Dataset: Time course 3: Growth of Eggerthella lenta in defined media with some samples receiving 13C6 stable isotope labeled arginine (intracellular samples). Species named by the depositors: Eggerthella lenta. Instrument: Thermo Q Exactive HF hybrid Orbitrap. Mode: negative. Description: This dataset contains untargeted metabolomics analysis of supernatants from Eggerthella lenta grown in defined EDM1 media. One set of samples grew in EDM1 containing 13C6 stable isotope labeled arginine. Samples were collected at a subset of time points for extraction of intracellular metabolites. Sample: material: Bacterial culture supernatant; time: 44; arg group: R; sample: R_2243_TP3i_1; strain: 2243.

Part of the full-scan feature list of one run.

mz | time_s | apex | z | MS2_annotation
116.0354 | 399 | 9.0e5 | - | C4H6NO3-
261.8134 | 399 | 6.7e5 | - |
175.8398 | 399 | 4.2e5 | - |
173.8427 | 399 | 4.1e5 | - |
199.7513 | 399 | 3.7e5 | - |
144.0667 | 399 | 3.0e5 | - |
192.0668 | 399 | 2.4e5 | - |
170.8482 | 399 | 2.4e5 | - |
199.7936 | 399 | 2.2e5 | - |
199.8551 | 401 | 3.4e5 | - |
100.9337 | 402 | 7.6e5 | - |
119.9076 | 402 | 6.1e5 | - |
92.9281 | 402 | 4.7e5 | - |
182.8713 | 402 | 3.7e5 | - |
94.9252 | 402 | 3.3e5 | - |
199.8579 | 402 | 3.3e5 | - |
184.8684 | 402 | 2.5e5 | - |
117.0194 | 403 | 1.5e6 | - |
197.8594 | 403 | 6.9e5 | - |
195.8616 | 403 | 5.6e5 | - |
164.8394 | 403 | 4.0e5 | - |
162.8424 | 403 | 3.9e5 | - |
205.8399 | 403 | 6.6e6 | - |
207.8369 | 403 | 5.8e6 | - |
209.8339 | 403 | 2.0e6 | - |
161.8499 | 403 | 5.4e5 | - |
163.8470 | 403 | 5.3e5 | - |
127.8703 | 403 | 3.5e5 | - |
195.8028 | 403 | 2.7e5 | - |
117.9287 | 403 | 2.6e5 | - |
195.7593 | 404 | 4.9e5 | - |
203.8444 | 404 | 4.0e5 | - |
439.6846 | 404 | 3.9e5 | - |
413.6503 | 404 | 3.2e5 | - |
443.6788 | 404 | 2.6e5 | - |
411.6533 | 404 | 2.4e5 | - |
197.8624 | 404 | 2.3e5 | - |
91.0038 | 404 | 3.3e6 | - |
441.6816 | 405 | 4.7e5 | - |
216.8538 | 405 | 2.8e5 | - |
100.9337 | 405 | 3.8e6 | - |
125.8732 | 405 | 6.5e5 | - |
116.9286 | 406 | 2.5e6 | - |
163.8975 | 406 | 1.1e6 | - |
215.8686 | 406 | 7.9e5 | - |
217.8657 | 406 | 4.9e5 | - |
165.8945 | 406 | 3.9e5 | - |
265.8511 | 406 | 3.3e5 | - |
136.8917 | 407 | 1.1e6 | - |
173.9263 | 407 | 9.0e5 | - |
261.8927 | 407 | 5.3e5 | - |
99.9259 | 407 | 4.2e5 | - |
135.8948 | 407 | 3.9e5 | - |
98.9393 | 407 | 3.7e5 | - |
263.8896 | 407 | 3.6e5 | - |
113.9262 | 407 | 3.1e5 | - |
115.9208 | 407 | 9.4e6 | - |
144.9235 | 407 | 5.9e6 | 1 |
116.9210 | 407 | 1.1e6 | 1 |
101.9338 | 407 | 8.4e5 | 1 |
145.9237 | 407 | 6.2e5 | 1 |
112.9857 | 407 | 6.1e5 | - |
231.9318 | 407 | 3.6e5 | - |
142.9290 | 407 | 2.9e5 | - |
203.0828 | 407 | 2.8e5 | 1 | C11H11N2O2-
117.9191 | 407 | 2.4e5 | - |
102.9321 | 407 | 2.2e5 | - |
287.0442 | 408 | 2.6e5 | - |
164.0718 | 409 | 1.6e6 | 1 | C9H11NO2 [M-H]-
296.8825 | 411 | 1.1e6 | 1 |
380.8441 | 411 | 5.4e5 | 1 |
464.8055 | 411 | 2.6e5 | 1 |
212.9211 | 412 | 6.4e5 | 1 |
128.9596 | 412 | 2.9e7 | 1 |
116.0354 | 413 | 7.2e5 | - | C4H6NO3-
406.1049 | 417 | 3.7e5 | 1 |
230.0127 | 417 | 3.0e5 | - |
130.0874 | 417 | 2.5e6 | 1 |
116.9209 | 419 | 4.7e5 | - |
112.9857 | 419 | 4.4e5 | - |
91.0038 | 421 | 2.5e6 | - |
61.9883 | 422 | 2.4e5 | - |
116.9285 | 423 | 1.9e6 | - |
116.0354 | 424 | 7.4e5 | - |
128.0354 | 426 | 1.1e6 | - | C5H6NO3-
113.9263 | 426 | 6.0e5 | - |
99.9259 | 426 | 5.3e5 | - |
98.9393 | 426 | 5.3e5 | 1 |
112.9857 | 427 | 7.3e5 | - |
61.9883 | 428 | 9.8e5 | - |
230.0128 | 428 | 4.5e5 | - |
213.0101 | 428 | 2.8e5 | - |
231.9318 | 428 | 1.6e6 | - |
102.9320 | 428 | 2.9e5 | - |
187.9420 | 428 | 2.9e5 | - |
136.8917 | 429 | 5.7e5 | - |
100.9337 | 430 | 1.0e7 | - |
101.9338 | 430 | 1.2e6 | - |
98.9393 | 430 | 5.8e5 | - |
134.8948 | 432 | 1.7e6 | - |
